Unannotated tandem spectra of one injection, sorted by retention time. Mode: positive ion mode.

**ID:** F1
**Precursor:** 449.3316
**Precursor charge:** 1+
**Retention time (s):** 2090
mass  Abund [%]
109.0854  6
243.0328  9
265.0052  13
294.3691  5
299.2491  5
316.2293  11
317.2676  7
319.7852  6
337.1749  10
343.3540  8
350.9912  6
361.1496  8
363.3776  6
365.9284  7
369.1251  6
371.2916  20
385.7815  8
389.2942  20
391.3890  22
392.2626  9
393.2662  22
403.4235  10
407.2995  10
417.3536  21
426.9655  7
431.3885  100
433.3440  7
445.0244  8

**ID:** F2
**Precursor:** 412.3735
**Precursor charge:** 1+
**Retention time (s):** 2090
mass  Abund [%]
255.2284  10
272.2547  14
312.2857  57
356.3114  3
412.3735  100

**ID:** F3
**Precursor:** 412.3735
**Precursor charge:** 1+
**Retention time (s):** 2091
mass  Abund [%]
255.1925  12
272.1985  19
301.1049  5
312.2449  100
356.2978  6

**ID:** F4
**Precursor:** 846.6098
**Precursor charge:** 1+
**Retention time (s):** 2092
mass  Abund [%]
639.6614  6
661.6654  100
748.6892  8
759.6000  14
787.7679  8
828.6522  10

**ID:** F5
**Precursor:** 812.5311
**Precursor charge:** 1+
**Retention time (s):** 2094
mass  Abund [%]
207.9068  77
454.3309  7
459.2859  4
465.3287  6
550.4397  4
578.3748  7
594.3032  4
605.6031  81
627.6274  45
714.6304  51
725.4948  100
753.5743  14
754.5493  10
756.4117  10
768.3209  5
794.4867  10

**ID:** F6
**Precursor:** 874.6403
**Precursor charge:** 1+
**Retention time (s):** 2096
mass  Abund [%]
286.9535  4
590.2157  6
667.8515  5
688.7930  4
689.7714  100
787.5343  32
788.5597  8
789.4220  4
798.5894  5
815.5532  6
856.8240  9
857.6075  7

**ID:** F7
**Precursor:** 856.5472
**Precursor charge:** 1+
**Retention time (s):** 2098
mass  Abund [%]
184.0429  20
572.0078  5
574.1997  6
638.3171  24
671.5872  6
673.6379  5
733.3853  4
769.5817  100
770.7867  14
771.5731  10
776.6322  6
798.8666  7
800.5894  6
838.5255  10

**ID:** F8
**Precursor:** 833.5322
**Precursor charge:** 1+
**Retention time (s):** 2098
mass  Abund [%]
107.0478  73
163.1094  100
184.0706  40
213.0877  18
219.1710  86
380.1754  10
486.2145  28
498.2165  25
546.2492  4
592.2564  23
746.4681  20

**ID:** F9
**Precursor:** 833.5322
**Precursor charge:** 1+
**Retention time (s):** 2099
mass  Abund [%]
486.3511  4
592.2308  99
648.2734  100
704.3257  46
746.5316  18

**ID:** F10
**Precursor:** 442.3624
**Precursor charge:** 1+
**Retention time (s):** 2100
mass  Abund [%]
129.0725  6
238.1057  8
254.2077  10
269.3072  15
270.1613  45
271.1499  14
284.2037  16
299.2008  6
313.2119  29
327.0072  6
328.3463  7
330.2776  7
345.3746  6
363.3823  11
367.8623  7
369.2641  45
372.3461  7
382.2282  42
384.1892  20
385.4355  6
396.2084  10
399.1157  13
400.3182  14
406.1187  7
424.2872  100
425.2670  68
433.2134  7
433.8887  9

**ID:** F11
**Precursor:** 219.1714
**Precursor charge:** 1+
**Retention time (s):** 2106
mass  Abund [%]
144.0834  5
145.1496  26
158.9838  25
161.1787  12
163.1334  100
177.1964  14
178.0686  10
191.0651  6
201.2216  66

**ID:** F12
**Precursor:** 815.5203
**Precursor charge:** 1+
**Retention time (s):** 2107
mass  Abund [%]
183.9807  33
185.1786  7
311.0992  8
407.3882  10
427.0279  9
431.2142  33
441.9399  8
481.1270  7
491.3647  8
505.2948  100
541.2782  8
545.7067  9
574.3148  7
629.6313  7
630.6684  29
632.3588  12
642.5972  13
643.7730  10
669.6351  12
716.2151  7
728.5706  22
730.3600  23
737.4868  7
741.6215  13
756.4277  26
757.4823  24
797.7090  32
798.5194  51

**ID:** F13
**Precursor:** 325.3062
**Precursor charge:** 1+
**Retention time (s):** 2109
mass  Abund [%]
151.1390  5
165.1777  6
210.8742  6
219.2137  6
227.0530  5
233.1953  8
235.2381  9
247.1988  6
253.2183  13
255.2139  5
257.2428  100
265.0381  18
267.2713  9
279.2506  11
283.2532  12
289.2111  12
307.2219  73
308.0795  6

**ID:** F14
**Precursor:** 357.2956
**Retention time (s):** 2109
mass  Abund [%]
115.0373  15
227.9221  5
267.9638  37
287.0023  12
316.8534  100
326.8486  22

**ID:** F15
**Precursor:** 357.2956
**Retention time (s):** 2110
mass  Abund [%]
113.1219  12
115.0778  24
132.9563  16
227.2037  13
245.1458  100
266.9711  5
268.0808  4
268.9874  11
273.0848  5
311.3371  5
312.9796  6
314.0968  5
315.3008  5
321.2164  7
325.3998  5
339.2477  27
340.2122  14
348.7955  5

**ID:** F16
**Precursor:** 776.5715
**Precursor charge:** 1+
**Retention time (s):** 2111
mass  Abund [%]
183.9709  55
185.0971  9
186.1304  6
310.2613  5
313.9740  5
344.3765  6
385.3301  5
437.2104  5
476.5593  9
487.1624  7
591.6292  100
592.4265  11
594.4020  7
610.3848  6
620.5197  15
653.3689  8
691.5444  9
703.4379  5
713.5649  8
716.6566  10
718.2206  18
733.5226  21
742.4832  9
758.5610  36
759.4360  34
762.0104  10
767.2408  5
767.9395  18

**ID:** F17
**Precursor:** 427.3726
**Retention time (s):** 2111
mass  Abund [%]
101.0584  50
111.0425  100
129.0529  80
147.0629  10
269.2066  12
301.1367  6
315.1505  7

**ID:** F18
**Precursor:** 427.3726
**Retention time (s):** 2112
mass  Abund [%]
128.9535  13
269.1151  100
287.1701  21
409.2885  5

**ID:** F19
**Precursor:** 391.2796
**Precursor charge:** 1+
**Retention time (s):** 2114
mass  Abund [%]
113.0541  29
148.9681  81
166.9545  17
260.9812  23
279.1033  100

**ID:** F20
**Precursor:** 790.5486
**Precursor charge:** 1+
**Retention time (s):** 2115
mass  Abund [%]
184.0214  11
337.1927  8
517.2922  5
591.4536  10
603.5493  4
605.6180  100
632.4162  5
634.7075  6
650.1871  8
705.6256  7
726.8081  5
731.3441  17
747.7830  6
772.7087  14
773.6241  5

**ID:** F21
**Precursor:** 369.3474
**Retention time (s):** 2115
mass  Abund [%]
95.0843  4
109.0997  6
111.1153  2
121.0995  2
123.1151  4
135.1149  10
147.1146  12
149.1302  4
161.1301  12
163.1459  2
175.1455  5
189.1611  5
201.1611  2
203.1761  4
205.1919  2
215.1761  5
217.1913  2
229.1913  3
233.2228  4
243.2071  6
247.2383  3
257.2226  4
259.2380  6
273.2538  3
287.2689  3
324.3213  7
327.0732  11
369.3469  100

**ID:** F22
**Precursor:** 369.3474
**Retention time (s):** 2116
mass  Abund [%]
135.0432  37
147.0753  29
149.0428  26
161.0664  52
175.1406  23
179.1033  15
189.1535  39
201.1505  16
203.1780  55
205.2215  14
215.1090  37
217.2145  19
219.2245  24
229.2335  23
233.1963  72
243.1852  100
245.1963  17
247.2883  28
257.1675  41
259.2399  63
273.2336  46
281.1407  16
285.1635  32
287.2675  79
299.3252  23
313.2144  39
327.0850  69
351.2428  45

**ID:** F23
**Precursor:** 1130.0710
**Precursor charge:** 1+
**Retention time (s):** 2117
mass  Abund [%]
248.2571  5
547.0983  56
575.1550  100
593.1100  13
761.9452  9
776.0458  16
830.4926  17
845.9480  12
869.7081  25
910.6831  15
942.1918  12
944.6627  14
960.7141  11
972.7314  20
984.3373  15
1028.7201  9
1043.7101  11
1068.7086  5
1088.4473  12
1093.9026  22
1094.6580  9
1108.1396  10
1121.6353  7

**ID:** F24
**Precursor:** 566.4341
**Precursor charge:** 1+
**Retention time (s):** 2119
mass  Abund [%]
311.3801  8
369.4315  100
371.1797  8
372.2583  13
446.3146  4
469.4808  5
476.4372  5
478.4396  4
481.0792  10
484.6807  7
503.1364  7
505.4102  14
506.2751  23
508.3780  15
522.0976  5
523.2763  6
534.4290  6
540.1086  5
546.6196  4
548.5007  43
549.4966  54
558.2113  10
566.4280  28

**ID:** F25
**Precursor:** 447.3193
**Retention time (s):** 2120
mass  Abund [%]
141.0541  45
148.9984  8
166.9841  5
220.1941  5
228.1471  28
229.1811  16
235.0890  7
237.2137  7
241.1407  8
277.1698  9
289.1171  100
307.2262  34
314.1105  6
323.3733  11
342.9367  5
358.4309  5
361.9528  9
365.7266  5
387.3391  17
389.3757  11
391.1761  53
394.3852  14
405.3817  5
411.1004  8
429.4490  53
430.9524  96
432.3095  21
445.2988  5

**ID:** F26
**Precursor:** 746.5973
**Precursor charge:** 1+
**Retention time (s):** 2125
mass  Abund [%]
183.9601  100
547.4054  5
605.5302  19
728.6500  7
729.5900  8

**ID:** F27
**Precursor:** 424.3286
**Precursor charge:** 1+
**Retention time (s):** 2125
mass  Abund [%]
163.1092  8
191.1402  54
203.1401  26
206.1634  66
219.1712  100
256.1428  5
297.1808  20
312.2040  37
353.2427  92
367.2587  9
368.2657  63
409.3046  52

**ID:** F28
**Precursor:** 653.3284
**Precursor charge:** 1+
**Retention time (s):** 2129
mass  Abund [%]
227.0434  3
229.0954  3
281.1262  5
283.1054  12
297.1211  3
311.1365  10
313.1156  3
337.1879  6
367.1984  10
447.1628  3
541.2038  12
597.2651  57
653.3278  100

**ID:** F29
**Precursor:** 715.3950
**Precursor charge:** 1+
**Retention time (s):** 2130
mass  Abund [%]
547.2087  17
603.2708  100
659.3318  28
715.3947  96

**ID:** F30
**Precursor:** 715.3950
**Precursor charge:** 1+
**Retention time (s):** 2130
mass  Abund [%]
603.3140  10
659.3376  100

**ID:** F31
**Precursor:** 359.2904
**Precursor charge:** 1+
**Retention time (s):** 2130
mass  Abund [%]
95.0844  100
97.1000  26
105.0686  30
109.0998  73
111.1155  9
121.0633  16
123.1153  41
125.1310  5
137.1306  18
151.1462  8
165.1615  5
221.2233  6
229.9201  5
239.2336  25
267.9642  6
269.9626  12
318.8520  63
328.8473  14

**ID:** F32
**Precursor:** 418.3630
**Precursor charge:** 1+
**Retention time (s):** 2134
mass  Abund [%]
358.2625  5
374.2321  4
383.3137  7
400.2169  35
401.3710  100

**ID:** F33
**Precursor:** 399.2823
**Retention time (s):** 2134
mass  Abund [%]
98.9828  2
101.0586  4
101.0947  4
111.0425  10
124.9980  1
129.0529  8
143.0084  5
199.0698  35
296.2906  1
299.1575  10
381.3093  5
399.2820  100

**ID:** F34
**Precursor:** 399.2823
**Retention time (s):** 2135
mass  Abund [%]
129.0842  6
199.0405  10
255.1713  36
273.2964  7
299.1418  100
339.2094  7
381.3050  28

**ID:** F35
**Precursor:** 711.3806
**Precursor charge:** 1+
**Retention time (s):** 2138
mass  Abund [%]
344.0677  6
526.3771  6
547.3065  6
562.3607  8
565.4232  13
590.7179  14
591.6246  24
600.0388  7
610.2523  7
613.6191  40
617.1517  10
626.1523  11
635.9645  12
638.6124  7
648.2311  13
651.6675  22
653.3427  100
654.2178  8
663.4802  6
666.3860  7
667.1006  7
675.3339  7
679.9388  6
681.3394  6
684.2607  11
693.4218  38
694.3727  19
703.1445  8

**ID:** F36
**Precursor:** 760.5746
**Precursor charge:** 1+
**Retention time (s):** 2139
mass  Abund [%]
183.9932  100
575.5477  10
715.3918  7
742.5537  11
743.6384  6

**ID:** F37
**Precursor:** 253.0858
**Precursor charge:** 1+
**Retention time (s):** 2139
mass  Abund [%]
95.0846  9
108.9251  71
109.0996  9
116.9664  49
121.0995  5
123.1154  6
126.9355  13
132.9611  24
138.9908  5
150.9536  13
150.9720  5
168.9816  100
193.0000  14
195.0332  39
196.1679  7
211.0249  9
211.9106  4
227.9199  5
229.9203  72
235.1594  6
235.2009  5
239.9161  20

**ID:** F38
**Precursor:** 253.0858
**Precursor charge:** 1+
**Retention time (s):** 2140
mass  Abund [%]
133.0574  5
175.1212  6
176.9086  4
193.0024  33
194.9860  100
197.1597  6
209.1502  5
210.9553  73
217.1578  11
235.1192  78

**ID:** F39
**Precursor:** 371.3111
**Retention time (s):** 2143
mass  Abund [%]
129.0006  23
146.9806  22
195.0586  5
241.1511  31
259.1505  100
329.0105  24
353.1278  9
355.0026  79

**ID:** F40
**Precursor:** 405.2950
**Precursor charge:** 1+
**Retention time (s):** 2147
mass  Abund [%]
149.0213  100
229.9200  5
365.8927  11

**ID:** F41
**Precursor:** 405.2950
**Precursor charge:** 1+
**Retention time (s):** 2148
mass  Abund [%]
85.1183  21
99.1362  24
113.1159  40
127.0268  50
141.0596  21
148.9559  40
167.0745  6
247.1579  50
261.0834  100
265.1395  15
275.0822  99
275.8417  4
279.1722  26
289.1711  37
293.1200  31
307.2557  7
321.1132  7
345.1167  9
346.9691  6
369.1941  6
370.2930  4
387.2842  45
388.3730  13

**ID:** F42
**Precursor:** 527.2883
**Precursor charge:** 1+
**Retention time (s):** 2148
mass  Abund [%]
91.0198  7
105.0353  19
109.0301  12
123.0455  41
131.0503  6
133.0299  6
143.0502  27
145.0660  19
157.1023  6
161.0605  71
175.0759  26
175.1123  34
177.0105  5
207.0202  5
211.0491  4
227.1423  5
259.0876  37
289.0977  100
307.1087  5
321.1237  35
323.1721  5
335.1170  8
339.1489  17
353.1293  5
357.1598  8
395.2111  71
439.1974  4
527.2859  22

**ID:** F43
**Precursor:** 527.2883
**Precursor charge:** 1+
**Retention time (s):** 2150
mass  Abund [%]
143.0069  5
259.0759  7
289.0673  100
321.1197  93
357.1803  9
395.1942  40
413.2008  14
439.2801  8
495.3338  24
509.4274  14
510.4771  8
518.5525  5

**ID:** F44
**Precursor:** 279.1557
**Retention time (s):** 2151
mass  Abund [%]
149.0668  22
167.0507  26
204.1898  5
205.1113  100
233.2176  9
237.9875  5
243.2132  9
261.2254  39
262.1257  5

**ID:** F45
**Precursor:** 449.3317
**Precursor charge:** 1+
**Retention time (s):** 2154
mass  Abund [%]
109.0638  10
123.0096  12
150.9088  5
235.2894  7
255.2166  11
275.0535  9
281.3539  10
307.3544  5
309.2721  10
348.1889  5
359.3606  8
363.9421  22
369.0026  6
379.3333  6
388.3573  5
389.3508  18
391.0713  24
392.2049  5
393.1352  22
403.4939  12
404.2811  6
405.3614  11
413.1661  8
414.4410  9
421.8806  8
431.3573  100
432.3184  87
433.2953  22

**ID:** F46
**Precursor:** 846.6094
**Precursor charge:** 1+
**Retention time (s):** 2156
mass  Abund [%]
562.1536  7
661.0343  9
661.6721  100
759.5391  20
787.4979  6
811.5890  5
828.5963  13

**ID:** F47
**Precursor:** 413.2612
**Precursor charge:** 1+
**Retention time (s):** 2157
mass  Abund [%]
111.0121  5
129.0062  17
171.1003  4
246.2324  4
255.1856  58
268.1326  6
269.1522  41
273.2223  18
281.1506  4
287.3461  9
301.1228  100
302.2112  7
312.2935  8
313.1436  22
324.9557  4
327.9598  6
339.1164  10
343.3392  4
355.2072  14
356.1175  5
357.3291  4
367.4008  8
370.1370  5
371.1597  14
376.9674  10
395.1740  78
396.2382  32

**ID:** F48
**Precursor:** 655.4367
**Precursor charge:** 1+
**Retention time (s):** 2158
mass  Abund [%]
302.2068  8
353.0231  6
408.2963  6
409.2804  6
427.3663  6
439.2827  9
449.4203  9
469.3469  8
527.9027  6
535.3596  7
539.4883  6
545.6808  13
551.5209  8
557.3740  9
561.4417  9
570.2386  16
571.0184  16
578.3372  5
592.0084  8
594.4285  9
595.1878  19
597.5040  15
599.2458  75
602.4507  7
627.2498  7
637.4628  43
638.4587  100
639.3251  6

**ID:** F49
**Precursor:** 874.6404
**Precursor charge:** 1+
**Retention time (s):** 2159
mass  Abund [%]
590.2484  10
689.7246  100
787.4567  39
814.4497  7
815.8263  6
838.8011  4
856.6239  12
857.5592  7
865.2710  5

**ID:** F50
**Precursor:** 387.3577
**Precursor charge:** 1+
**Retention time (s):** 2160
mass  Abund [%]
95.0844  13
107.0842  10
109.0997  20
121.0994  11
123.1152  12
133.0992  6
135.1148  10
137.1306  6
147.1148  8
149.1302  13
161.1303  11
163.1456  8
175.1454  9
179.1401  6
189.1605  6
193.1560  5
205.1920  5
219.2071  9
233.1867  7
233.2227  10
259.2386  10
273.2545  8
275.2331  12
287.2693  18
301.2850  6
331.1256  10
369.3454  8
387.3569  100

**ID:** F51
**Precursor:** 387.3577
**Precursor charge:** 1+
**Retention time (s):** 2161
mass  Abund [%]
149.1142  5
165.1093  4
189.1199  6
193.1946  7
205.1607  5
207.2111  7
219.1866  17
221.1703  6
233.1420  16
243.1798  12
247.1200  8
257.2906  8
259.2441  10
261.2890  8
273.2886  8
275.1987  14
287.2119  26
301.1679  10
331.1150  12
369.3448  100
370.3144  6

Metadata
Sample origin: Homo sapiens
Mass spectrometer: LTQ Orbitrap Velos
Treatment: pandemic H1N1 influenza virus (Cal04)
Material: cultured lung cells, lipid extract
Strain: Calu-3
Method: lipidomics LC-MS/MS, positive mode, C18 column, LTQ Orbitrap Velos
Extract: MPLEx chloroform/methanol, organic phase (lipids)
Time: 12 h
Dataset: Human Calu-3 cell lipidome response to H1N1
